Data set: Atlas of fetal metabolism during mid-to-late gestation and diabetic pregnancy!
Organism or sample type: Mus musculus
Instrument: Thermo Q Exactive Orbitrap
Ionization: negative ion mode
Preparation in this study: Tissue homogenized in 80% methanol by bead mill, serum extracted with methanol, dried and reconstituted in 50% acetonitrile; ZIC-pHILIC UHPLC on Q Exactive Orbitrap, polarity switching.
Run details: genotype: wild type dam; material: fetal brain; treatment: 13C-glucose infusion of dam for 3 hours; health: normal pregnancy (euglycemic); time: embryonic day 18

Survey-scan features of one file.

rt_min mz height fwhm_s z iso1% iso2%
21.02 100.002 8.6e3 80 - - -
21.02 135.065 8.3e3 246 - - -
21.02 234.925 8.2e3 63 - - -
21.09 75.993 1.1e4 160 - - -
21.09 117.065 8.2e3 97 - - -
21.09 209.089 7.9e3 77 - - -
21.14 178.974 2.8e4 163 - - -
21.14 160.963 2.3e4 160 - - -
21.14 96.958 1.2e4 203 - - -
21.14 414.843 8.5e3 56 - - -
21.20 120.971 1.6e5 471 - - -
21.20 182.956 5.0e4 70 - - -
21.20 234.943 3.8e4 159 - - -
21.20 300.915 1.6e4 156 - - -
21.20 166.060 1.3e4 52 - - -
21.20 342.871 9.5e3 139 - - -
21.20 99.007 7.9e3 14 - - -
21.26 260.923 1.2e4 149 - - -
21.26 212.961 8.2e3 132 - - -
21.32 184.951 1.6e4 115 - - -
21.32 182.998 1.5e4 70 - - -
21.37 194.951 1.2e5 166 - - -
21.37 254.918 1.1e5 176 - - -
21.37 182.945 2.0e4 49 - - -
21.37 276.900 1.7e4 155 - - -
21.37 255.917 1.3e4 166 - - -
21.37 189.957 1.0e4 152 - - -
21.43 212.949 1.8e4 149 - - -
21.43 394.857 8.5e3 101 - - -
21.43 298.939 8.2e3 128 - - -
21.49 182.938 2.8e4 14 - - -
21.49 234.956 1.1e4 139 - - -
21.49 248.079 7.8e3 118 - - -
21.55 182.979 1.9e4 45 - - -
21.55 258.947 1.5e4 146 - - -
21.55 218.897 8.0e3 66 - - -
21.61 154.958 4.8e4 176 - - -
21.61 182.898 3.8e4 25 - - -
21.61 254.930 1.9e4 146 - - -
21.61 354.040 1.1e4 159 - - -
21.61 212.974 9.2e3 125 - - -
21.61 258.890 8.7e3 121 - - -
21.66 172.969 2.0e5 176 - - -
21.66 134.984 7.2e4 163 - - -
21.66 294.910 3.5e4 166 - - -
21.66 194.963 1.9e4 150 - - -
21.66 292.915 1.5e4 143 - - -
21.66 198.948 1.5e4 162 - - -
21.66 99.007 9.1e3 21 - - -
21.66 152.925 8.6e3 142 - - -
21.73 200.956 7.1e4 160 - - -
21.73 300.903 1.5e4 152 - - -
21.73 166.060 1.4e4 38 - - -
21.73 117.065 8.0e3 45 - - -
21.78 182.895 3.0e4 31 - - -
21.78 328.886 1.3e4 131 - - -
21.78 136.960 1.1e4 156 - - -
21.84 183.028 4.8e4 66 - - -
21.84 334.041 8.4e3 138 - - -
21.90 176.940 2.4e4 156 - - -
21.90 173.968 1.1e4 153 - - -
21.90 140.010 8.9e3 177 - - -
21.95 250.946 1.8e5 179 - - -
21.95 168.959 4.2e4 152 - - -
21.95 288.069 2.1e4 152 - - -
21.95 276.925 1.3e4 149 - - -
21.95 268.919 1.2e4 146 - - -
21.95 208.952 1.2e4 139 - - -
21.95 192.918 1.1e4 149 - - -
21.95 392.861 9.2e3 108 - - -
21.95 388.028 8.6e3 145 - - -
21.95 322.860 7.8e3 128 - - -
22.01 154.970 3.6e4 150 - - -
22.01 252.942 2.3e4 156 - - -
22.01 232.948 1.9e4 146 - - -
22.01 234.931 1.8e4 159 - - -
22.01 112.934 1.1e4 156 - - -
22.01 245.976 1.0e4 214 - - -
22.01 370.891 8.3e3 104 - - -
22.07 94.028 8.8e3 155 - - -
22.13 152.982 3.1e4 153 - - -
22.13 366.045 9.7e3 155 - - -
22.13 174.973 8.2e3 128 - - -
22.19 194.904 2.0e5 74 - - -
22.19 117.927 5.8e4 38 - - -
22.19 195.904 3.2e4 34 - - -
22.19 114.932 2.4e4 38 - - -
22.19 118.925 1.7e4 41 - - -
22.19 240.869 1.5e4 75 - - -
22.19 238.869 1.2e4 71 - - -
22.19 234.871 1.0e4 51 - - -
22.19 192.910 1.0e4 67 - - -
22.19 272.915 9.3e3 97 - - -
22.24 192.974 2.1e4 149 - - -
22.24 172.975 1.6e4 152 - - -
22.24 372.875 1.1e4 159 - - -
22.24 156.947 9.8e3 129 - - -
22.30 176.934 5.4e4 166 - - -
22.30 251.946 2.0e4 168 - - -
22.30 232.936 9.3e3 121 - - -
22.36 182.897 3.5e4 31 - - -
22.36 182.997 1.8e4 116 - - -
22.36 312.909 1.3e4 135 - - -
22.36 256.915 8.8e3 132 - - -
22.36 168.947 8.3e3 69 - - -
22.36 152.969 8.0e3 118 - - -
22.41 136.039 8.1e3 132 - - -
22.47 114.950 4.8e4 183 - - -
22.47 214.932 1.8e4 145 - - -
22.47 371.064 8.0e3 121 - - -
22.53 182.981 1.7e4 24 - - -
22.53 190.917 1.5e4 124 - - -
22.53 330.007 9.6e3 128 - - -
22.59 74.992 6.4e4 187 - - -
22.59 134.959 4.5e4 173 - - -
22.59 305.993 2.0e4 145 - - -
22.59 123.945 1.6e4 65 - - -
22.59 238.947 1.3e4 145 - - -
22.59 266.037 1.1e4 124 - - -
22.64 156.941 1.9e5 156 - - -
22.64 140.964 1.2e5 159 1 12 13
22.64 222.914 1.1e5 152 - - -
22.64 180.956 9.6e4 156 1 13 -
22.64 109.039 6.3e4 83 - - -
22.64 246.928 6.2e4 156 1 15 -
22.64 83.023 4.1e4 48 - - -
22.64 268.070 3.5e4 145 - - -
22.64 148.960 3.4e4 142 - - -
22.64 125.034 3.3e4 86 - - -
22.64 136.050 3.3e4 83 - - -
22.64 158.974 2.6e4 152 - - -
22.64 280.904 2.4e4 145 - - -
22.64 113.034 2.3e4 159 - - -
22.64 132.983 2.2e4 131 - - -
22.64 95.023 1.9e4 58 - - -
22.64 290.016 1.9e4 141 - - -
22.64 188.953 1.9e4 138 - - -
22.64 256.889 1.9e4 131 - - -
22.64 306.896 1.8e4 159 - - -
22.64 107.023 1.7e4 24 - - -
22.64 166.060 1.7e4 47 - - -
22.64 110.034 1.5e4 93 - - -
22.64 99.018 1.4e4 234 - - -
22.64 284.047 1.4e4 138 - - -
22.64 206.936 1.3e4 152 - - -
22.64 198.916 1.2e4 131 - - -
22.64 165.942 1.1e4 152 - - -
22.64 124.050 9.8e3 135 - - -
22.64 138.029 9.4e3 107 - - -
22.64 150.065 8.7e3 79 - - -
22.64 247.910 8.1e3 17 - - -
22.70 122.966 1.9e5 183 - - -
22.70 106.039 9.2e4 51 - - -
22.70 206.948 6.0e4 183 - - -
22.70 162.959 5.5e4 47 - - -
22.70 182.898 2.8e4 23 - - -
22.70 328.877 2.7e4 163 - - -
22.70 262.906 2.5e4 128 - - -
22.70 122.034 2.3e4 48 - - -
22.70 134.034 2.3e4 37 - - -
22.70 312.900 2.1e4 156 - - -
22.70 148.050 1.9e4 128 - - -
22.70 132.055 1.9e4 83 - - -
22.70 97.039 1.7e4 131 - - -
22.70 92.024 1.4e4 44 - - -
22.70 82.028 1.3e4 182 - - -
22.70 371.964 1.3e4 131 - - -
22.70 288.885 1.3e4 149 - - -
22.70 152.045 1.2e4 83 - - -
22.70 240.021 1.2e4 149 - - -
22.70 184.929 1.2e4 68 - - -
22.70 107.035 1.1e4 69 - - -
22.70 175.061 1.1e4 131 - - -
22.70 394.847 1.1e4 13 - - -
22.70 120.055 1.0e4 44 - - -
22.70 111.055 9.5e3 86 - - -
22.70 224.946 9.4e3 142 - - -
22.70 138.065 8.9e3 65 - - -
22.70 411.956 8.7e3 107 - - -
22.75 188.938 1.4e5 179 - - -
22.75 184.966 1.1e5 193 - - -
22.75 228.931 1.0e5 172 - - -
22.75 166.956 6.4e4 183 - - -
22.75 294.902 3.6e4 33 - - -
22.75 334.894 1.5e4 162 - - -
22.75 272.921 1.2e4 37 - - -
22.75 355.999 1.1e4 47 - - -
22.75 87.018 1.1e4 282 - - -
22.75 350.868 8.7e3 37 - - -
22.81 182.954 5.9e4 102 - - -
22.81 377.981 2.6e4 33 - - -
22.81 376.858 2.3e4 175 - - -
22.81 336.866 2.3e4 67 - - -
22.81 171.959 1.3e4 190 - - -
22.81 312.913 1.2e4 23 - - -
22.86 339.198 7.5e4 23 1 20 -
22.86 314.884 6.8e4 33 - - -
22.86 312.010 6.6e4 36 - - -
22.86 354.877 4.2e4 162 - - -
22.86 332.895 3.0e4 30 - - -
22.86 221.153 2.6e4 23 - - -
22.86 184.950 1.9e4 30 - - -
22.86 299.258 1.7e4 13 - - -
22.86 447.994 1.4e4 161 - - -
22.86 234.149 1.3e4 17 - - -
22.86 125.898 1.2e4 17 - - -
22.86 133.990 1.2e4 17 - - -
22.86 388.890 1.1e4 20 - - -
22.86 110.998 1.0e4 13 - - -
22.86 207.138 1.0e4 23 - - -
22.86 315.884 1.0e4 179 - - -
22.86 393.955 9.7e3 33 - - -
22.92 328.923 1.4e5 40 1 13 10
22.92 490.871 1.1e5 20 - - -
22.92 492.869 9.5e4 20 - - -
22.92 297.151 8.7e4 23 1 22 -
22.92 406.900 8.0e4 33 1 24 12
22.92 235.120 6.9e4 23 1 17 -
22.92 488.874 5.9e4 20 - - -
22.92 154.946 5.6e4 30 - - -
22.92 173.956 4.6e4 26 - - -
22.92 494.866 4.1e4 16 - - -
22.92 292.191 4.0e4 20 - - -
22.92 174.953 3.1e4 33 - - -
22.92 318.903 2.9e4 16 - - -
22.92 105.934 2.7e4 36 - - -
22.92 392.861 2.5e4 33 - - -
22.92 134.971 2.2e4 65 - - -
22.92 316.906 2.2e4 20 - - -
22.92 414.843 2.1e4 26 - - -
22.92 207.010 1.8e4 30 - - -
22.92 361.258 1.8e4 23 - - -
22.92 308.056 1.6e4 76 - - -
22.92 430.869 1.5e4 13 - - -
22.92 148.951 1.5e4 17 - - -
22.92 428.871 1.4e4 16 - - -
22.92 276.195 1.4e4 20 - - -
22.92 235.132 1.3e4 17 - - -
22.92 547.952 1.2e4 17 - - -
22.92 107.932 1.2e4 34 - - -
22.92 94.969 1.1e4 20 - - -
22.92 94.981 9.8e3 33 - - -
22.92 505.986 9.8e3 180 - - -
22.92 286.012 9.6e3 154 - - -
22.97 235.180 1.2e5 23 1 16 -
22.97 189.130 7.5e4 20 - - -
22.97 232.923 3.9e4 30 - - -
22.97 226.180 3.8e4 41 - - -
22.97 166.060 1.7e4 23 - - -
22.97 194.939 1.7e4 54 - - -
22.97 236.164 1.6e4 20 - - -
22.97 525.971 1.5e4 40 - - -
22.97 248.164 1.4e4 26 - - -
22.97 253.143 1.2e4 30 - - -
22.97 257.238 9.4e3 17 - - -
23.03 205.158 4.0e4 23 - - -
23.03 248.972 3.9e4 17 - - -
23.03 247.180 3.2e4 20 - - -
23.03 133.064 2.8e4 23 - - -
23.03 160.075 2.5e4 20 - - -
23.03 166.045 1.6e4 148 - - -
23.03 278.186 1.5e4 13 - - -
23.03 329.286 1.3e4 48 - - -
23.03 444.196 1.0e4 27 - - -
23.03 207.049 8.7e3 47 - - -
23.03 167.081 8.4e3 17 - - -
23.03 360.886 8.4e3 67 - - -
23.08 114.935 6.8e4 27 - - -
23.08 123.900 3.7e4 52 - - -
23.08 233.190 3.2e4 20 - - -
23.08 163.111 2.9e4 17 - - -
23.08 167.117 2.3e4 34 - - -
23.08 160.910 2.1e4 30 - - -
23.08 158.910 2.0e4 20 - - -
23.08 208.933 1.8e4 48 - - -
23.08 166.029 1.7e4 65 - - -
23.08 336.326 1.5e4 27 - - -
23.08 125.899 1.3e4 31 - - -
23.08 195.101 1.1e4 41 - - -
23.08 290.901 1.1e4 60 - - -
23.08 287.991 1.0e4 84 - - -
23.08 123.043 8.5e3 27 - - -
23.08 136.039 8.5e3 47 - - -
23.08 194.081 8.1e3 36 - - -
23.14 182.936 5.5e4 47 - - -
23.14 235.952 3.4e4 41 - - -
23.14 94.969 1.2e4 42 - - -
23.14 192.021 8.8e3 38 - - -
23.19 120.044 2.4e4 31 - - -
23.19 133.012 1.3e4 181 - - -
23.19 220.886 1.1e4 32 - - -
23.25 184.951 2.5e4 58 - - -
23.25 224.929 2.0e4 142 - - -
23.25 200.910 1.9e4 114 - - -
23.31 231.005 1.0e4 351 - - -
23.37 182.899 2.2e4 36 - - -
23.37 99.005 8.9e3 245 - - -
23.43 182.896 4.3e4 58 - - -
23.43 116.933 3.3e4 132 - - -
23.43 411.088 2.5e4 92 - - -
23.43 182.994 2.0e4 58 - - -
23.43 175.023 1.6e4 91 - - -
23.43 278.248 1.1e4 182 - - -
23.43 164.034 8.2e3 65 - - -
23.49 182.955 7.5e4 114 - - -
23.49 184.936 6.9e4 150 - - -
23.49 182.933 5.7e4 35 - - -
23.49 182.944 2.1e4 112 - - -
23.49 96.983 1.4e4 215 - - -
23.49 335.900 8.3e3 98 - - -
23.55 114.935 6.2e4 108 - - -
23.55 167.052 2.1e4 106 - - -
23.55 358.879 1.2e4 178 - - -
23.55 156.011 1.1e4 183 - - -
23.61 184.988 2.1e4 178 - - -
23.61 136.941 1.2e4 97 - - -
23.61 94.976 9.4e3 48 - - -
23.61 146.986 8.3e3 29 - - -
23.67 186.932 2.7e4 157 - - -
23.67 132.028 1.0e4 430 - - -
23.73 106.942 3.8e4 22 - - -
23.73 103.919 3.2e4 11 - - -
23.73 336.897 3.1e4 129 - - -
23.73 166.059 1.6e4 94 - - -
23.73 182.982 1.3e4 132 - - -
23.73 223.027 1.0e4 159 - - -
23.73 184.096 8.9e3 281 - - -
23.79 374.042 2.0e4 126 - - -
23.85 396.024 4.7e4 150 - - -
23.85 398.019 2.3e4 114 - - -
23.85 88.986 1.0e4 107 - - -
23.91 470.006 2.2e4 182 - - -
23.91 141.936 1.5e4 104 - - -
23.91 94.982 9.4e3 156 - - -
23.91 167.106 8.7e3 97 - - -
23.91 139.075 8.3e3 79 - - -
23.91 257.238 8.2e3 36 - - -
23.91 135.926 7.8e3 54 - - -
23.97 182.936 6.3e4 87 - - -
23.97 276.930 5.6e4 193 - - -
23.97 139.005 4.3e4 145 - - -
23.97 166.029 1.8e4 83 - - -
23.97 94.969 1.2e4 168 - - -
23.97 241.143 8.5e3 90 - - -
23.97 241.180 8.1e3 22 - - -
24.03 182.987 7.2e4 126 - - -
24.03 165.996 1.1e4 90 - - -
24.03 156.011 1.1e4 206 - - -
24.03 279.232 1.0e4 217 - - -
24.03 282.279 9.5e3 119 - - -
24.03 240.903 8.0e3 25 - - -
24.03 145.060 7.9e3 40 - - -
24.09 124.006 2.8e4 128 - - -
24.09 257.923 2.0e4 140 - - -
24.15 139.936 5.3e4 129 - - -
24.15 183.028 4.9e4 105 - - -
24.15 109.940 1.6e4 108 - - -
24.15 166.109 1.3e4 65 - - -
24.15 126.903 1.2e4 110 - - -
24.15 187.132 1.1e4 168 - - -
24.15 174.039 1.1e4 93 - - -
24.15 95.003 9.3e3 65 - - -
24.15 112.002 9.2e3 47 - - -
24.21 207.101 9.1e3 40 - - -
24.21 227.164 9.1e3 54 - - -
24.21 379.907 9.0e3 29 - - -
24.21 86.031 8.6e3 22 - - -
24.27 182.898 4.1e4 33 - - -
24.27 241.964 1.2e4 147 - - -
24.27 371.064 9.9e3 79 - - -
24.33 258.920 7.0e4 182 - - -
24.33 380.904 1.6e4 115 - - -
24.33 259.919 1.4e4 175 - - -
24.33 288.120 9.3e3 154 - - -
24.33 181.085 9.1e3 43 - - -
24.33 195.101 8.9e3 33 - - -
24.33 411.997 8.6e3 115 - - -
24.33 337.897 8.5e3 72 - - -
24.33 135.065 8.4e3 86 - - -
24.33 194.117 8.2e3 72 - - -
24.33 278.927 7.8e3 58 - - -
24.39 182.954 7.3e4 105 - - -
24.39 248.580 1.0e4 224 - - -
24.39 94.976 9.2e3 29 - - -
24.39 215.164 9.1e3 164 - - -
24.45 166.031 1.7e4 36 - - -
24.45 166.077 1.6e4 40 - - -
24.45 275.934 1.5e4 123 - - -
24.45 137.026 8.4e3 150 - - -
24.51 182.996 2.3e4 18 - - -
24.51 166.064 1.8e4 337 - - -
24.58 164.982 2.7e4 143 - - -
24.58 166.045 1.9e4 146 - - -
24.58 225.075 8.8e3 29 - - -
24.64 182.978 2.0e4 36 - - -
24.64 236.909 1.2e4 129 - - -
24.64 299.912 1.1e4 224 - - -
24.64 488.874 1.0e4 101 - - -
24.64 440.870 9.1e3 65 - - -
24.64 260.917 8.1e3 87 - - -
